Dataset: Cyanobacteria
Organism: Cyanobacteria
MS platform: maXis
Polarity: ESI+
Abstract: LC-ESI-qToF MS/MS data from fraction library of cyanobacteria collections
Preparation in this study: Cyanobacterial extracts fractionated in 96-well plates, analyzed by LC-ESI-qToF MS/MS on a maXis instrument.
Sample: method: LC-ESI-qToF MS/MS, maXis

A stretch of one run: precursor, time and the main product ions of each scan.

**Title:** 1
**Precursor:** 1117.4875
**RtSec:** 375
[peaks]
1049.4496 <5>; 772.3328 <4>; 710.9211 <7>; 602.2708 <4>; 572.2212 <5>; 569.2685 <4>
567.2547 <6>; 566.2384 <10>; 565.2413 <16>; 558.7378 <4>; 555.2477 <8>; 554.4603 <5>
554.2449 <35>; 553.2415 <100>; 552.2646 <15>; 552.2037 <4>; 551.2662 <14>; 549.2472 <5>
534.6850 <5>; 407.8426 <6>; 396.1430 <7>; 361.2258 <4>; 348.9699 <5>; 305.2799 <5>
198.0249 <7>; 162.0076 <5>; 160.1082 <5>; 158.9619 <5>

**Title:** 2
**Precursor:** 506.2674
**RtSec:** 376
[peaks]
506.2648 <100>; 504.3927 <1>; 478.2645 <1>; 448.3094 <1>; 442.2845 <1>; 434.2392 <1>
426.2801 <1>; 426.2451 <1>; 193.1034 <1>; 192.1012 <5>; 191.1098 <1>; 188.0689 <1>
174.0875 <1>; 166.0828 <1>; 165.1090 <1>; 164.1074 <3>; 151.0712 <1>; 136.1120 <1>

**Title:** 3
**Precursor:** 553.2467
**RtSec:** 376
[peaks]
553.2429 <100>; 551.3558 <61>; 551.2632 <34>; 551.1707 <4>; 538.2281 <6>; 526.2557 <10>
525.2456 <8>; 524.2063 <7>; 511.2650 <5>; 509.2523 <5>; 508.2376 <11>; 507.2331 <14>
481.2549 <7>; 480.2437 <5>; 479.2431 <12>; 473.2137 <4>; 463.2161 <6>; 453.2266 <9>
452.2188 <10>; 421.2102 <6>; 419.1817 <9>; 409.2485 <7>; 407.1878 <4>; 215.0834 <4>
199.0924 <5>; 156.0744 <5>; 155.0715 <4>; 133.1037 <4>

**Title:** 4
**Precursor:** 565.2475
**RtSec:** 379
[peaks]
565.2429 <100>; 549.1070 <1>; 548.0069 <1>; 547.2310 <1>; 546.3508 <1>; 545.2708 <1>
542.2819 <1>; 539.2539 <2>; 538.2562 <3>; 537.2503 <4>; 536.2073 <2>; 522.2541 <3>
521.2507 <11>; 520.2382 <2>; 519.2385 <2>; 493.2513 <3>; 491.2043 <1>; 478.1834 <1>
477.1888 <5>; 465.2264 <3>; 464.2166 <1>; 463.1858 <2>; 433.1982 <2>; 421.2362 <2>
419.1799 <1>; 375.1796 <1>; 335.1517 <2>; 126.9291 <1>

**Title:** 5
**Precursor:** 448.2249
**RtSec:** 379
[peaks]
448.2214 <100>; 446.3139 <6>; 446.2423 <6>; 445.2969 <6>; 421.2384 <8>; 404.2410 <6>
385.1837 <6>; 383.1591 <8>; 373.7662 <9>; 372.8779 <7>; 335.1595 <7>; 321.2106 <6>
309.0714 <8>; 209.0376 <7>; 194.1010 <9>; 157.1028 <9>; 145.0668 <7>; 105.0699 <8>

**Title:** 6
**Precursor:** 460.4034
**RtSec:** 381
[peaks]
460.3988 <100>; 458.2878 <5>; 442.3954 <5>; 439.1738 <5>; 422.9394 <5>; 419.1785 <7>
397.0069 <5>; 393.2090 <5>; 389.2292 <6>; 339.2088 <5>; 336.1185 <5>; 334.1728 <5>
333.9473 <5>; 302.2411 <6>; 292.1780 <5>; 283.9529 <5>; 260.9331 <5>; 257.9484 <5>
255.9489 <5>; 237.0042 <5>; 215.0920 <6>; 209.1643 <5>; 203.1236 <7>; 185.9911 <5>
162.9842 <5>; 152.1484 <7>; 127.1444 <5>; 112.8531 <5>

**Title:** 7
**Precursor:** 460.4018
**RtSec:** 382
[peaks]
460.4000 <100>; 451.2257 <1>; 443.4007 <2>; 441.3830 <2>; 441.3161 <2>; 424.7833 <2>
420.2260 <2>; 420.1864 <2>; 419.1777 <2>; 403.8649 <2>; 397.2448 <1>; 370.2117 <1>
351.6704 <1>; 323.1902 <2>; 315.1887 <2>; 304.1055 <1>; 298.0759 <1>; 297.1900 <1>
271.2468 <1>; 257.9442 <2>; 229.9582 <1>; 219.0933 <2>; 198.1228 <1>; 188.0433 <1>
153.9309 <2>; 133.0921 <2>; 123.1194 <2>; 121.0676 <2>

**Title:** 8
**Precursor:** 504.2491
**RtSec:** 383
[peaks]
504.2480 <100>; 502.3636 <22>; 501.4024 <16>; 486.3435 <12>; 485.3470 <29>; 475.1766 <13>
471.7684 <16>; 471.0683 <14>; 470.1573 <16>; 434.2536 <13>; 430.8717 <13>; 394.2082 <14>
360.2091 <16>; 359.2075 <20>; 353.2435 <12>; 335.2603 <15>; 308.1484 <12>; 287.1378 <12>
262.0982 <14>; 253.1413 <14>; 246.1135 <13>; 213.1640 <12>; 213.1088 <12>; 203.1520 <12>
192.1013 <12>; 170.0868 <16>; 164.1041 <19>; 155.0739 <14>

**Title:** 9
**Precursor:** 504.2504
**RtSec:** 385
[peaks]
504.2478 <100>; 502.3516 <3>; 501.2876 <4>; 486.3471 <4>; 485.3446 <7>; 484.2480 <3>
462.6914 <3>; 454.5380 <3>; 441.5295 <3>; 437.2314 <4>; 437.2034 <2>; 435.2289 <3>
421.2223 <4>; 381.1840 <3>; 379.1609 <4>; 371.2426 <3>; 359.2003 <3>; 318.1292 <2>
292.2292 <2>; 291.2374 <3>; 247.2045 <3>; 218.9623 <3>; 172.1134 <2>; 156.0768 <3>
144.0809 <3>; 119.0830 <2>; 117.0696 <3>; 111.0484 <3>

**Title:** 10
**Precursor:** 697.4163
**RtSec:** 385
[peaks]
697.4134 <100>; 695.4367 <11>; 693.3965 <7>; 671.4619 <7>; 650.2350 <7>; 582.3299 <8>
571.7213 <7>; 567.6788 <12>; 565.2251 <8>; 530.7758 <9>; 523.7243 <8>; 497.3180 <7>
491.2366 <7>; 476.1447 <8>; 465.2422 <9>; 451.3485 <11>; 424.8901 <8>; 418.8239 <9>
375.2299 <10>; 359.1898 <7>; 319.2234 <8>; 305.1638 <9>; 285.1146 <8>; 219.1744 <7>
213.1147 <10>; 196.0999 <8>; 165.1614 <9>; 165.0872 <10>

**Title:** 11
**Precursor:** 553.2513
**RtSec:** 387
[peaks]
553.2486 <69>; 551.3526 <100>; 551.2662 <88>; 550.2447 <11>; 535.2776 <12>; 533.2574 <9>
524.2596 <13>; 509.2500 <16>; 508.2413 <11>; 507.2382 <27>; 491.2679 <11>; 482.2533 <11>
479.2582 <11>; 479.2334 <11>; 463.2017 <8>; 453.2573 <8>; 447.0379 <9>; 442.2495 <9>
424.2180 <9>; 363.1692 <8>; 339.2935 <10>; 303.1938 <8>; 287.1527 <12>; 269.1208 <8>
251.1254 <9>; 236.1550 <8>; 173.0732 <9>; 155.0691 <10>

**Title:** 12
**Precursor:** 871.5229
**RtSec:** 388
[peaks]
871.5173 <100>; 835.3739 <7>; 807.9907 <7>; 793.6906 <9>; 792.8386 <8>; 786.3513 <8>
734.8239 <7>; 723.3933 <7>; 714.9603 <8>; 693.1613 <9>; 594.3409 <7>; 587.2202 <8>
577.4036 <8>; 573.6888 <6>; 560.2540 <7>; 559.3264 <7>; 449.2456 <7>; 371.2199 <7>
360.9840 <6>; 315.1793 <9>; 314.1731 <10>; 287.3169 <8>; 286.2519 <7>; 243.1658 <7>
226.9518 <8>; 221.2034 <8>; 190.0164 <10>; 149.0783 <8>

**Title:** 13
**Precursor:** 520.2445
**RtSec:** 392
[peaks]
520.2440 <100>; 518.4159 <2>; 518.2977 <2>; 518.1110 <2>; 517.7260 <2>; 517.3742 <3>
517.2880 <3>; 517.2288 <3>; 515.6043 <2>; 494.0871 <2>; 493.4016 <2>; 489.4837 <2>
488.2428 <2>; 486.2921 <2>; 432.8416 <2>; 423.9235 <2>; 404.1260 <2>; 404.0740 <2>
359.2208 <2>; 342.0712 <2>; 296.0630 <2>; 281.2036 <2>; 268.9579 <2>; 251.0217 <2>
233.7530 <2>; 223.0815 <2>; 205.9963 <2>; 101.0996 <2>

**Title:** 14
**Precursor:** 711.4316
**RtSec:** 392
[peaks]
711.4285 <100>; 665.6227 <10>; 664.3550 <10>; 663.3910 <12>; 629.3155 <11>; 618.7605 <14>
616.2481 <8>; 611.2927 <8>; 599.2525 <9>; 597.2031 <9>; 580.8433 <10>; 572.5081 <8>
570.1390 <11>; 568.1069 <8>; 542.1861 <12>; 441.8819 <9>; 421.2355 <12>; 389.2185 <10>
385.0988 <9>; 304.1966 <8>; 303.1844 <8>; 272.1464 <8>; 271.1460 <10>; 247.9629 <8>
236.1447 <8>; 226.9476 <9>; 219.1012 <11>; 166.0838 <8>

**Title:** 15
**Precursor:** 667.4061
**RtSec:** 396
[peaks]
667.4016 <100>; 665.4163 <13>; 630.3253 <8>; 629.2829 <8>; 624.2822 <10>; 623.2785 <12>
598.2094 <12>; 595.3214 <10>; 589.2281 <9>; 569.2356 <8>; 563.2568 <17>; 541.2356 <13>
507.2320 <9>; 494.3606 <8>; 488.9018 <11>; 478.2232 <11>; 474.7737 <10>; 430.0381 <9>
404.0934 <9>; 382.2789 <21>; 371.2199 <9>; 300.1931 <9>; 282.9949 <9>; 226.9543 <11>
218.9919 <8>; 160.0377 <9>; 108.0572 <8>; 98.9755 <10>

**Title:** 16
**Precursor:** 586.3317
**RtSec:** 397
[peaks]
586.3274 <100>; 550.2615 <11>; 513.2425 <9>; 473.9586 <10>; 371.2313 <9>; 362.8568 <10>
360.3185 <13>; 359.3122 <36>; 345.1769 <13>; 342.3055 <24>; 341.3020 <53>; 340.6511 <9>
304.2793 <9>; 285.2718 <12>; 269.1075 <9>; 267.2953 <9>; 267.2659 <12>; 244.1723 <13>
216.9233 <9>; 208.0905 <13>; 195.1284 <9>; 194.1140 <9>; 180.0411 <8>; 173.0940 <8>
153.1640 <10>; 149.0904 <8>; 105.0659 <9>; 97.0995 <8>

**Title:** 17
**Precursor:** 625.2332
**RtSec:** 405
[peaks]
625.2308 <100>; 623.3597 <6>; 623.3207 <6>; 623.2817 <5>; 597.2365 <6>; 580.2432 <5>
566.2170 <7>; 539.2203 <8>; 538.2173 <17>; 534.2316 <6>; 523.2012 <6>; 520.2055 <7>
504.1945 <5>; 503.2016 <8>; 495.2279 <10>; 493.2357 <9>; 492.1883 <5>; 480.1989 <5>
479.2165 <7>; 453.8556 <4>; 448.2297 <6>; 421.2391 <5>; 375.1764 <4>; 355.2331 <5>
217.0818 <4>; 191.1237 <4>; 179.9718 <4>; 148.0014 <4>

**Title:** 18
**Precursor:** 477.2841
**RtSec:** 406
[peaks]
477.2843 <100>; 475.7805 <10>; 475.6894 <8>; 475.4169 <10>; 475.2939 <16>; 475.2632 <9>
475.2120 <7>; 474.4070 <8>; 461.2546 <9>; 459.2649 <11>; 441.2582 <7>; 440.3013 <9>
439.3538 <7>; 439.1453 <7>; 387.0106 <11>; 382.2992 <7>; 365.1480 <7>; 358.1499 <11>
327.1956 <7>; 305.1516 <8>; 303.9325 <8>; 270.2680 <7>; 268.2042 <9>; 262.2533 <8>
240.0970 <9>; 169.0930 <8>; 155.0270 <9>; 111.1199 <9>

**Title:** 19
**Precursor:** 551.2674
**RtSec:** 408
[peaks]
551.2628 <100>; 549.4373 <5>; 549.3776 <6>; 549.2458 <6>; 535.8499 <4>; 533.2546 <4>
524.2823 <5>; 524.2228 <7>; 523.2587 <7>; 523.2222 <11>; 522.2272 <18>; 521.2123 <6>
513.8220 <5>; 506.2802 <4>; 471.7426 <5>; 467.2921 <5>; 449.2005 <4>; 448.1781 <7>
407.2063 <4>; 402.1590 <4>; 390.1447 <4>; 371.1467 <4>; 346.7056 <4>; 300.8761 <4>
295.1385 <4>; 249.1515 <5>; 140.0836 <4>; 129.9946 <4>

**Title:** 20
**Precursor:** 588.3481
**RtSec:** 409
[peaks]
588.3453 <100>; 586.4349 <10>; 585.3440 <21>; 570.3276 <19>; 487.2175 <10>; 475.2201 <9>
460.3227 <10>; 444.2981 <9>; 443.2834 <9>; 442.2916 <19>; 425.2840 <12>; 423.6643 <10>
406.2845 <11>; 398.6743 <10>; 305.0782 <10>; 284.1811 <11>; 270.1794 <10>; 262.8398 <11>
250.0948 <9>; 226.1083 <10>; 213.1496 <10>; 210.1062 <10>; 198.9810 <11>; 196.1361 <18>
172.0586 <9>; 156.9183 <9>; 151.0310 <10>; 131.0894 <13>

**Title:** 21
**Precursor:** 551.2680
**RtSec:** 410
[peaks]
551.2629 <100>; 548.4215 <6>; 534.2504 <7>; 523.2744 <24>; 522.2264 <7>; 521.3264 <6>
521.2476 <13>; 520.2465 <8>; 519.2608 <6>; 494.2184 <12>; 493.2309 <10>; 463.2148 <17>
450.2289 <12>; 449.2101 <6>; 436.2299 <7>; 435.2203 <8>; 422.2057 <9>; 420.2504 <7>
398.2569 <6>; 398.2251 <7>; 275.1482 <7>; 271.0764 <8>; 251.1124 <6>; 201.0610 <7>
170.9742 <8>; 156.1414 <8>; 134.0651 <6>; 125.0904 <7>

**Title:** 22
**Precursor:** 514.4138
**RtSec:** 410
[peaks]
514.4114 <100>; 512.4070 <8>; 512.3469 <10>; 511.8317 <7>; 511.4220 <8>; 511.3455 <9>
497.3843 <8>; 477.4221 <7>; 474.1011 <8>; 466.9434 <7>; 447.1600 <10>; 353.2883 <7>
333.8672 <9>; 333.2783 <8>; 325.1929 <8>; 321.2426 <8>; 317.2036 <7>; 274.2510 <9>
245.1340 <8>; 237.2248 <7>; 237.1497 <8>; 236.1477 <49>; 213.0943 <11>; 184.8880 <8>
151.1312 <11>; 147.0849 <10>; 133.0967 <9>; 107.0910 <7>

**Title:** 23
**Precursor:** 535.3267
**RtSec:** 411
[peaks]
532.3873 <24>; 509.7985 <20>; 508.2930 <41>; 507.2739 <85>; 495.2277 <20>; 494.2721 <24>
489.2621 <20>; 487.1249 <22>; 479.2285 <24>; 465.2633 <33>; 463.2898 <47>; 461.3265 <20>
451.3355 <20>; 449.3210 <27>; 448.2578 <19>; 435.2516 <100>; 434.2391 <35>; 433.2270 <27>
421.2355 <25>; 411.2255 <25>; 396.3131 <20>; 392.2702 <20>; 377.0670 <21>; 371.2578 <22>
312.1581 <22>; 311.0865 <19>; 161.0993 <21>; 112.0468 <22>

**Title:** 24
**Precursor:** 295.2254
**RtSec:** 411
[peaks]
295.2239 <100>; 293.2379 <5>; 293.1418 <2>; 279.2361 <3>; 261.2259 <4>; 252.1260 <3>
251.2391 <3>; 249.1873 <3>; 234.2324 <3>; 233.2240 <14>; 221.2255 <3>; 208.2099 <2>
197.1277 <3>; 195.1813 <3>; 181.1584 <3>; 177.1662 <4>; 165.1640 <4>; 163.1466 <3>
163.0352 <2>; 161.1408 <3>; 160.1315 <10>; 151.1490 <4>; 149.0221 <4>; 140.1543 <2>
137.1309 <3>; 135.1158 <6>; 113.0985 <3>; 97.1034 <3>

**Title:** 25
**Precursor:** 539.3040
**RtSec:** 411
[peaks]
539.3002 <100>; 537.3279 <4>; 510.2636 <7>; 508.3247 <4>; 508.2731 <19>; 507.2749 <34>
498.4809 <4>; 494.2661 <7>; 479.2469 <5>; 478.2622 <4>; 463.2782 <5>; 452.2412 <4>
451.2468 <5>; 448.2614 <4>; 436.2570 <7>; 435.2540 <23>; 434.2475 <4>; 423.2216 <5>
422.2433 <7>; 422.2106 <4>; 421.2351 <4>; 420.2323 <4>; 407.2185 <4>; 406.2117 <5>
317.2034 <3>; 245.2714 <4>; 224.1346 <3>; 134.0952 <3>

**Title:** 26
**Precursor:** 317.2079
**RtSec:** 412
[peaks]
317.2056 <100>; 315.2212 <14>; 315.1092 <7>; 300.1241 <6>; 298.1964 <6>; 250.0887 <8>
243.0137 <6>; 239.0340 <9>; 238.2187 <25>; 235.2062 <6>; 231.0552 <12>; 226.9981 <7>
215.1476 <6>; 211.1523 <6>; 179.9716 <7>; 179.0996 <7>; 156.9957 <6>; 153.0729 <8>
125.0549 <7>; 94.8882 <7>

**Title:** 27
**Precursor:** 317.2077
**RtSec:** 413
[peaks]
317.2068 <100>; 315.2225 <14>; 315.1875 <7>; 315.1544 <6>; 310.2096 <3>; 290.1642 <3>
290.1065 <3>; 286.1034 <4>; 283.2324 <4>; 271.2010 <3>; 255.2315 <5>; 255.1020 <3>
239.1074 <3>; 238.2296 <3>; 220.2095 <3>; 219.2124 <5>; 207.2402 <3>; 205.9986 <4>
177.1684 <4>; 162.9665 <3>; 162.0936 <4>; 158.1298 <3>; 154.1261 <3>; 149.1292 <4>
123.1172 <3>; 113.0583 <3>; 111.0421 <4>; 109.9292 <3>

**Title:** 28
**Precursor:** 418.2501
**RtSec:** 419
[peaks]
418.2479 <100>; 416.3837 <3>; 415.3254 <2>; 415.2274 <2>; 403.3717 <2>; 398.2338 <2>
388.2527 <2>; 386.3687 <2>; 384.6610 <2>; 384.3137 <2>; 383.6819 <2>; 378.2241 <2>
376.1986 <2>; 363.2224 <2>; 362.2104 <2>; 359.2166 <2>; 348.1825 <2>; 343.2313 <2>
321.2432 <2>; 301.2148 <2>; 285.2359 <2>; 273.0333 <2>; 259.0753 <2>; 237.7773 <2>
164.9800 <2>; 128.1497 <2>; 104.9680 <2>; 98.9755 <2>

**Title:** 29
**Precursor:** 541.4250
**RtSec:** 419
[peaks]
541.4208 <100>; 539.8523 <8>; 538.4428 <6>; 513.2596 <6>; 512.8281 <6>; 498.4783 <9>
497.2369 <7>; 458.9578 <6>; 406.8347 <8>; 392.3221 <6>; 333.1881 <7>; 327.9412 <7>
305.1307 <7>; 303.2285 <6>; 303.0899 <6>; 299.0495 <7>; 291.2301 <6>; 259.0657 <7>
208.1009 <7>; 206.1109 <8>; 194.0403 <6>; 172.1223 <7>; 162.1243 <7>; 149.1294 <6>
135.1252 <7>; 121.1050 <7>; 120.0778 <6>; 116.0512 <8>

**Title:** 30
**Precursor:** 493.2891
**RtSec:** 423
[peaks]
493.2865 <100>; 491.3781 <4>; 491.3206 <7>; 477.2187 <5>; 457.4091 <5>; 419.2603 <5>
359.2190 <5>; 356.9307 <5>; 356.9044 <4>; 350.1015 <4>; 347.2362 <4>; 317.2064 <5>
315.7556 <4>; 300.2153 <6>; 299.1978 <11>; 292.9206 <4>; 289.2127 <5>; 283.2462 <4>
271.2026 <6>; 251.0288 <11>; 215.0107 <6>; 199.1133 <5>; 194.9973 <9>; 190.1235 <5>
165.0491 <4>; 159.1428 <4>; 138.9692 <4>; 111.0438 <19>

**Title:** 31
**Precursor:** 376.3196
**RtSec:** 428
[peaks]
376.3180 <100>; 374.1895 <4>; 358.2058 <4>; 357.1218 <4>; 352.1968 <6>; 337.2761 <4>
327.1626 <4>; 327.1302 <5>; 316.1336 <6>; 308.8509 <4>; 308.0750 <4>; 305.3597 <4>
299.1591 <4>; 299.1144 <4>; 291.1582 <5>; 269.8522 <3>; 263.0689 <4>; 251.1092 <4>
248.1973 <4>; 224.1235 <4>; 204.1574 <4>; 202.0981 <5>; 171.0783 <4>; 170.9690 <4>
166.1193 <4>; 159.1249 <3>; 158.9693 <4>; 118.0891 <6>

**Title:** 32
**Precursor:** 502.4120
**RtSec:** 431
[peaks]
502.4130 <100>; 499.3213 <6>; 485.3924 <9>; 485.3579 <8>; 483.3862 <7>; 465.9428 <7>
463.9344 <6>; 463.1545 <7>; 461.2846 <6>; 444.7477 <9>; 441.2109 <6>; 411.6986 <8>
402.9862 <7>; 380.2668 <7>; 378.6772 <8>; 331.0518 <6>; 305.2177 <6>; 274.1197 <9>
265.0746 <6>; 237.1609 <9>; 236.1465 <27>; 203.1552 <8>; 191.1788 <8>; 179.1291 <9>
179.0599 <7>; 171.0865 <7>; 162.9718 <6>; 160.0781 <8>

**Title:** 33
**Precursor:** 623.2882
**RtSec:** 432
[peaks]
623.2852 <100>; 620.4347 <13>; 619.4370 <6>; 605.2430 <10>; 581.2264 <5>; 574.2374 <7>
573.2521 <10>; 564.2612 <7>; 563.2645 <15>; 562.2540 <18>; 561.2484 <53>; 545.1971 <7>
534.2413 <7>; 533.2566 <13>; 532.2767 <5>; 518.2510 <7>; 517.2652 <10>; 509.2961 <5>
498.9114 <7>; 498.8003 <5>; 491.2504 <5>; 454.3730 <6>; 454.2160 <6>; 352.2086 <5>
327.1992 <5>; 296.0661 <5>; 238.0536 <5>; 185.9961 <10>

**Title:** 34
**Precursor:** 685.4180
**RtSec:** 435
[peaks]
685.4127 <100>; 683.4338 <18>; 682.5306 <4>; 682.2793 <9>; 665.7922 <5>; 665.2850 <5>
664.2663 <6>; 514.8860 <4>; 503.2647 <5>; 498.3210 <7>; 497.3074 <9>; 486.9024 <4>
478.3197 <5>; 446.3487 <4>; 429.1658 <6>; 407.9560 <5>; 393.2101 <5>; 392.0822 <5>
358.2219 <4>; 344.2242 <5>; 343.2169 <4>; 315.1268 <5>; 313.2693 <5>; 236.1385 <5>
201.0672 <4>; 183.1175 <5>; 182.0579 <5>; 177.1132 <5>

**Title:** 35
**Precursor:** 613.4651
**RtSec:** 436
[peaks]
613.4623 <100>; 611.2608 <14>; 611.1589 <16>; 610.7514 <9>; 610.4337 <13>; 583.1814 <10>
577.4138 <11>; 551.4613 <11>; 548.1386 <12>; 534.2693 <11>; 526.2333 <10>; 481.2229 <10>
467.5081 <10>; 464.2562 <10>; 460.8276 <10>; 422.7357 <10>; 418.8857 <9>; 373.3285 <12>
328.8179 <9>; 319.2241 <9>; 317.1898 <9>; 316.1166 <10>; 277.1664 <12>; 269.1504 <10>
249.1237 <11>; 132.0864 <10>; 92.0503 <9>; 91.9300 <13>

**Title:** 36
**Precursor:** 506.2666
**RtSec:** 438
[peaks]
506.2640 <100>; 504.7167 <6>; 504.4561 <10>; 503.4044 <6>; 486.2971 <6>; 482.4069 <6>
447.8004 <6>; 441.2209 <7>; 441.1875 <6>; 425.9829 <6>; 400.1030 <6>; 395.2213 <9>
374.2251 <6>; 364.2020 <6>; 350.9066 <6>; 348.1865 <8>; 336.1558 <8>; 321.2649 <7>
313.1583 <6>; 288.9220 <10>; 271.2639 <6>; 243.9520 <5>; 189.1617 <6>; 165.1080 <6>
164.1096 <10>; 145.0959 <6>; 129.1001 <6>; 107.9622 <6>

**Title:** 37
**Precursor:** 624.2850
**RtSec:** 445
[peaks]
624.2793 <67>; 622.2681 <6>; 608.2713 <9>; 607.2690 <27>; 606.2719 <100>; 590.2379 <3>
548.2645 <4>; 547.2548 <6>; 546.2504 <5>; 544.0865 <3>; 535.2411 <3>; 530.2576 <8>
519.2545 <3>; 518.2524 <6>; 503.2414 <10>; 502.2297 <9>; 501.2297 <13>; 487.2058 <3>
476.2384 <4>; 475.2513 <4>; 475.2143 <4>; 474.2681 <4>; 466.2311 <4>; 465.2255 <7>
351.7004 <3>; 327.9517 <3>; 319.2232 <6>; 171.0342 <3>

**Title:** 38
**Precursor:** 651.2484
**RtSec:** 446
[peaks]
651.2455 <100>; 578.2079 <7>; 577.2083 <4>; 567.2805 <5>; 555.2431 <4>; 551.2210 <14>
550.2194 <22>; 537.7128 <4>; 535.2189 <6>; 533.2192 <4>; 517.1942 <5>; 516.2094 <5>
515.2099 <12>; 506.2339 <6>; 506.1926 <8>; 505.1897 <11>; 492.2081 <7>; 491.2096 <6>
489.2213 <5>; 488.2176 <5>; 473.2092 <4>; 450.8328 <4>; 354.2843 <4>; 298.2719 <3>
262.1765 <4>; 208.0605 <4>; 147.1019 <4>; 95.0841 <3>

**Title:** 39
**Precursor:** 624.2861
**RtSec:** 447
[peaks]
624.2802 <100>; 622.3411 <6>; 608.2811 <7>; 607.2710 <41>; 606.2707 <99>; 605.2969 <4>
564.2581 <4>; 548.2582 <9>; 547.2553 <11>; 546.2491 <10>; 537.2743 <6>; 531.2483 <4>
530.2479 <10>; 524.2655 <5>; 523.2611 <5>; 521.2748 <5>; 520.2675 <7>; 518.2497 <13>
503.2404 <15>; 502.2380 <10>; 501.2249 <15>; 493.2879 <5>; 488.2180 <5>; 487.2132 <4>
478.2507 <5>; 475.2071 <5>; 465.2264 <5>; 226.9443 <3>

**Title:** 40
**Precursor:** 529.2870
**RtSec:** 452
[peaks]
529.2833 <100>; 527.5540 <6>; 527.5082 <6>; 527.3375 <6>; 526.4474 <6>; 526.3934 <9>
526.3615 <7>; 526.2200 <6>; 514.3533 <6>; 506.6772 <9>; 495.3842 <6>; 484.3192 <6>
477.2801 <6>; 460.2684 <6>; 459.2911 <7>; 459.2101 <7>; 426.1639 <6>; 372.2489 <6>
309.2368 <6>; 302.1763 <7>; 295.1973 <6>; 280.9901 <6>; 253.0629 <6>; 196.1003 <6>
176.0237 <8>; 175.0428 <6>; 158.9647 <8>; 153.0856 <7>

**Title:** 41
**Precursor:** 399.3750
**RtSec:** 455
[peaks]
399.3703 <100>; 397.1979 <9>; 396.3892 <8>; 396.3060 <8>; 389.7209 <10>; 362.3923 <8>
355.1882 <10>; 333.1410 <9>; 332.2974 <9>; 330.2915 <8>; 330.1436 <8>; 315.2855 <7>
289.2026 <8>; 288.1678 <7>; 285.1800 <9>; 285.1520 <8>; 259.2164 <8>; 257.2367 <8>
257.2048 <8>; 228.0882 <9>; 218.1828 <8>; 205.1686 <8>; 177.1501 <12>; 165.0414 <9>
162.1294 <12>; 150.0350 <9>; 133.0556 <8>; 116.1542 <9>

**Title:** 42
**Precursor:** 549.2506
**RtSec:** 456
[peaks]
549.2499 <100>; 547.4348 <6>; 547.3501 <5>; 546.8298 <5>; 546.3923 <6>; 521.2561 <7>
514.3122 <5>; 509.2571 <10>; 508.2427 <8>; 507.2394 <14>; 504.2470 <8>; 502.3762 <5>
480.2508 <5>; 479.2264 <7>; 479.1944 <6>; 473.1948 <7>; 462.2042 <6>; 461.2291 <6>
435.2201 <5>; 434.2170 <6>; 433.2042 <8>; 419.1845 <9>; 403.2340 <5>; 343.2241 <8>
331.1859 <5>; 251.1507 <6>; 211.1422 <5>; 97.0251 <5>

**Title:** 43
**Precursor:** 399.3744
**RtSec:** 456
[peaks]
399.3709 <100>; 397.7296 <8>; 397.1900 <6>; 397.1583 <7>; 396.7221 <7>; 357.0736 <7>
350.1574 <7>; 339.2094 <7>; 331.2112 <7>; 329.2898 <24>; 329.2052 <8>; 323.2421 <6>
317.2913 <37>; 296.7927 <8>; 291.2607 <6>; 243.0946 <7>; 232.1398 <8>; 225.2506 <7>
216.0450 <7>; 211.0919 <8>; 207.1862 <6>; 156.9759 <6>; 136.9288 <8>; 136.0963 <7>
123.0887 <8>; 113.9766 <7>; 105.0639 <7>; 79.0645 <9>

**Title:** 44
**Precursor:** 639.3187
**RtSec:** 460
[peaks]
639.3158 <100>; 637.6156 <7>; 637.2529 <9>; 618.3298 <8>; 611.2336 <7>; 597.1155 <10>
596.3289 <12>; 595.3282 <31>; 581.3278 <7>; 580.2966 <7>; 579.2930 <9>; 574.0330 <7>
566.2866 <25>; 551.2257 <9>; 523.3065 <8>; 522.3055 <17>; 504.1491 <7>; 500.2376 <8>
466.2281 <12>; 465.2326 <22>; 461.3833 <7>; 433.2516 <7>; 338.2097 <7>; 254.1404 <8>
236.1477 <7>; 235.1456 <8>; 156.9586 <7>; 101.0676 <8>

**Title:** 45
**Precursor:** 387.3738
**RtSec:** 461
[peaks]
387.3751 <100>; 385.3546 <10>; 385.3021 <9>; 385.1847 <17>; 385.1534 <7>; 371.2186 <9>
369.2827 <8>; 367.7124 <8>; 346.0174 <11>; 344.2205 <9>; 337.1856 <9>; 327.2823 <7>
317.2147 <8>; 301.1772 <9>; 290.2971 <8>; 287.0947 <8>; 285.1791 <9>; 285.0648 <7>
274.1265 <9>; 246.1984 <8>; 246.1266 <10>; 218.1754 <15>; 200.9261 <12>; 181.1541 <8>
160.0732 <8>; 159.0927 <8>; 149.0226 <9>

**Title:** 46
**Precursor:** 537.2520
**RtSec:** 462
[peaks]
537.2493 <100>; 535.3047 <8>; 535.2327 <3>; 521.4312 <3>; 511.2647 <3>; 510.2569 <8>
509.2510 <16>; 508.2540 <3>; 508.2037 <4>; 481.2599 <9>; 479.2026 <3>; 450.2034 <2>
449.1951 <11>; 438.2373 <6>; 437.2334 <7>; 436.2229 <4>; 435.2195 <5>; 435.1723 <3>
422.1933 <3>; 421.2101 <6>; 410.2401 <4>; 409.2384 <6>; 408.2351 <5>; 407.1816 <6>
384.7074 <3>; 331.1636 <3>; 161.0918 <3>; 111.0422 <3>

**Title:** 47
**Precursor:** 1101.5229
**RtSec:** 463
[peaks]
1099.8336 <5>; 1061.8000 <4>; 1024.3020 <6>; 854.4754 <5>; 847.4910 <5>; 659.6934 <5>
648.2875 <6>; 633.1442 <4>; 555.6136 <5>; 553.2709 <20>; 552.2670 <56>; 551.2648 <100>
539.2506 <5>; 538.2436 <4>; 537.2469 <7>; 535.2372 <4>; 518.3453 <5>; 494.9179 <5>
490.2401 <4>; 478.2663 <6>; 386.2861 <5>; 344.2640 <5>; 343.2234 <10>; 329.2504 <6>
270.1892 <5>; 257.0671 <6>; 191.1813 <5>

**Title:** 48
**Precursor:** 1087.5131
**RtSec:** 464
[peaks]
1084.3967 <7>; 1044.9985 <9>; 980.4856 <8>; 950.0884 <9>; 920.0672 <10>; 722.3062 <8>
694.4973 <8>; 672.5119 <8>; 596.2388 <7>; 595.2382 <8>; 553.2579 <7>; 552.3344 <8>
552.2621 <24>; 552.1847 <8>; 551.2648 <100>; 538.2584 <13>; 537.2513 <42>; 537.2050 <9>
524.2115 <8>; 507.3076 <9>; 472.9752 <7>; 404.2890 <8>; 367.2079 <8>; 362.9298 <9>
355.2213 <8>; 311.1567 <7>; 301.1764 <7>; 182.1246 <8>

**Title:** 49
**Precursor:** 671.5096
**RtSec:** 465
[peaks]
671.5060 <100>; 669.8593 <4>; 669.6739 <4>; 669.4956 <4>; 669.3855 <6>; 667.3951 <5>
646.9205 <5>; 582.1333 <4>; 535.2791 <4>; 501.7514 <5>; 463.9040 <4>; 455.3066 <4>
435.2375 <4>; 414.2625 <4>; 400.9149 <4>; 369.2916 <5>; 368.2425 <4>; 361.2373 <4>
262.9175 <4>; 241.1372 <4>; 240.1554 <4>; 239.0802 <4>; 226.9502 <7>; 195.0034 <6>
194.9339 <4>; 191.0301 <4>; 158.9644 <4>; 151.0556 <4>

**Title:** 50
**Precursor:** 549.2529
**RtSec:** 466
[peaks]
549.2489 <100>; 547.4509 <2>; 547.3498 <4>; 547.3093 <2>; 533.2530 <4>; 524.2671 <2>
523.2637 <7>; 522.2544 <8>; 521.2526 <10>; 504.2393 <2>; 503.2429 <4>; 495.2771 <2>
494.2589 <3>; 493.2636 <8>; 462.2015 <2>; 461.2303 <2>; 461.1887 <2>; 460.2209 <3>
449.2677 <2>; 449.2196 <2>; 448.2120 <2>; 434.2072 <3>; 433.1976 <2>; 421.2356 <4>
420.2277 <6>; 419.1786 <2>; 407.2682 <2>; 254.1464 <2>

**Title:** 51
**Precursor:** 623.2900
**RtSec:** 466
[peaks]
623.2872 <100>; 605.2697 <4>; 579.2998 <3>; 564.2711 <7>; 563.2522 <20>; 562.2515 <37>
561.2475 <61>; 561.0457 <3>; 547.2640 <4>; 535.2624 <4>; 533.2547 <8>; 532.2490 <3>
517.2552 <6>; 508.2725 <3>; 488.2195 <4>; 487.2507 <5>; 487.2119 <4>; 479.2359 <3>
476.2711 <3>; 473.2056 <4>; 462.2346 <5>; 378.4408 <3>; 374.7292 <3>; 370.2542 <3>
313.2249 <3>; 202.0898 <3>; 186.1081 <3>; 155.9029 <3>
